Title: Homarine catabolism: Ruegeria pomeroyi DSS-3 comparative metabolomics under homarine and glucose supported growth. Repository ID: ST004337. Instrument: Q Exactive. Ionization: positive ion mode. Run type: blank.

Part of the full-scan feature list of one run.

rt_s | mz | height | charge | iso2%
518 | 208.1697 | 2.7e4 | - | -
518 | 165.0676 | 2.5e4 | - | -
518 | 154.1227 | 2.2e4 | - | -
518 | 152.1070 | 2.2e4 | - | -
518 | 162.0087 | 2.0e4 | - | -
518 | 63.0642 | 2.0e4 | - | -
518 | 367.0941 | 1.9e4 | - | -
518 | 134.0966 | 1.9e4 | - | -
518 | 259.1475 | 1.8e4 | - | -
518 | 235.0804 | 4.0e4 | - | -
518 | 128.9536 | 3.8e4 | - | -
518 | 154.0863 | 2.7e4 | - | -
518 | 186.1853 | 2.2e4 | - | -
518 | 397.2697 | 1.9e4 | - | -
518 | 359.1896 | 1.7e4 | - | -
519 | 100.0762 | 1.5e5 | - | -
519 | 145.0972 | 4.2e4 | - | -
519 | 339.2641 | 3.3e4 | - | -
519 | 176.0918 | 2.8e4 | - | -
519 | 141.0510 | 2.8e4 | - | -
519 | 125.0381 | 2.6e4 | - | -
519 | 105.0680 | 2.4e4 | - | -
519 | 144.1384 | 2.1e4 | - | -
519 | 128.0820 | 1.8e4 | - | -
519 | 474.8933 | 1.7e4 | - | -
520 | 139.0503 | 1.9e5 | - | -
520 | 60.0582 | 1.4e5 | - | -
520 | 85.0766 | 7.9e4 | - | -
520 | 138.9689 | 7.7e4 | - | -
520 | 284.1076 | 6.1e4 | - | -
520 | 124.0871 | 4.1e4 | - | -
520 | 412.1773 | 3.6e4 | - | -
520 | 106.0527 | 3.5e4 | - | -
520 | 400.8870 | 3.3e4 | - | -
520 | 272.1422 | 3.0e4 | - | -
520 | 278.1402 | 2.4e4 | - | -
520 | 160.0969 | 2.3e4 | - | -
520 | 144.0656 | 1.9e4 | - | -
520 | 72.0451 | 1.8e4 | - | -
520 | 165.1468 | 1.7e4 | - | -
521 | 139.0179 | 1.4e5 | - | -
521 | 136.9709 | 8.0e4 | - | -
521 | 125.1075 | 4.5e4 | - | -
521 | 131.1563 | 3.5e4 | - | -
521 | 259.1209 | 3.3e4 | - | -
521 | 96.0813 | 2.4e4 | - | -
521 | 278.9440 | 1.8e4 | - | -
521 | 286.2485 | 1.8e4 | - | -
522 | 97.9918 | 5.4e4 | - | -
522 | 316.1882 | 4.2e4 | - | -
522 | 171.1380 | 2.6e4 | - | -
522 | 115.0505 | 2.4e4 | - | -
522 | 95.0190 | 2.1e4 | - | -
523 | 127.1400 | 9.6e4 | - | -
523 | 176.0390 | 6.9e4 | - | -
523 | 236.0729 | 3.5e4 | - | -
523 | 193.1587 | 3.1e4 | - | -
523 | 158.0812 | 2.6e4 | - | -
523 | 65.0267 | 2.2e4 | - | -
523 | 197.1285 | 2.1e4 | - | -
523 | 140.9591 | 2.1e4 | - | -
523 | 124.0759 | 1.7e4 | - | -
523 | 334.3107 | 1.7e4 | - | -
524 | 72.0815 | 1.7e5 | - | -
524 | 213.1070 | 7.5e4 | - | -
524 | 105.0451 | 5.2e4 | - | -
524 | 280.1833 | 4.1e4 | - | -
524 | 178.0330 | 3.8e4 | - | -
524 | 119.0836 | 2.6e4 | - | -
524 | 445.1647 | 2.5e4 | - | -
524 | 146.0811 | 1.9e4 | - | -
525 | 309.1009 | 1.7e5 | 1 | -
525 | 123.0406 | 1.5e5 | 1 | -
525 | 102.0918 | 1.0e5 | - | -
525 | 196.0807 | 5.5e4 | - | -
525 | 142.0802 | 3.8e4 | - | -
525 | 123.0807 | 3.5e4 | - | -
525 | 60.0674 | 3.4e4 | - | -
525 | 639.1764 | 3.4e4 | - | -
525 | 388.1235 | 3.3e4 | - | -
525 | 347.0567 | 2.6e4 | - | -
525 | 259.1473 | 2.2e4 | - | -
525 | 144.1020 | 1.9e4 | - | -
526 | 125.1304 | 1.3e5 | - | -
526 | 156.0380 | 6.8e4 | - | -
526 | 174.0388 | 3.6e4 | - | -
526 | 226.1802 | 3.2e4 | - | -
526 | 104.0373 | 2.7e4 | - | -
526 | 133.0761 | 2.4e4 | - | -
526 | 142.0863 | 1.8e4 | - | -
526 | 108.0576 | 1.7e4 | - | -
527 | 152.0567 | 1.7e5 | - | -
527 | 216.0854 | 1.2e5 | - | -
527 | 112.0509 | 6.1e4 | - | -
527 | 307.1473 | 2.7e4 | - | -
527 | 157.0973 | 2.3e4 | - | -
527 | 154.5536 | 1.9e4 | - | -
528 | 80.9485 | 1.4e5 | - | -
528 | 107.0706 | 3.0e4 | - | -
528 | 148.0968 | 2.9e4 | - | -
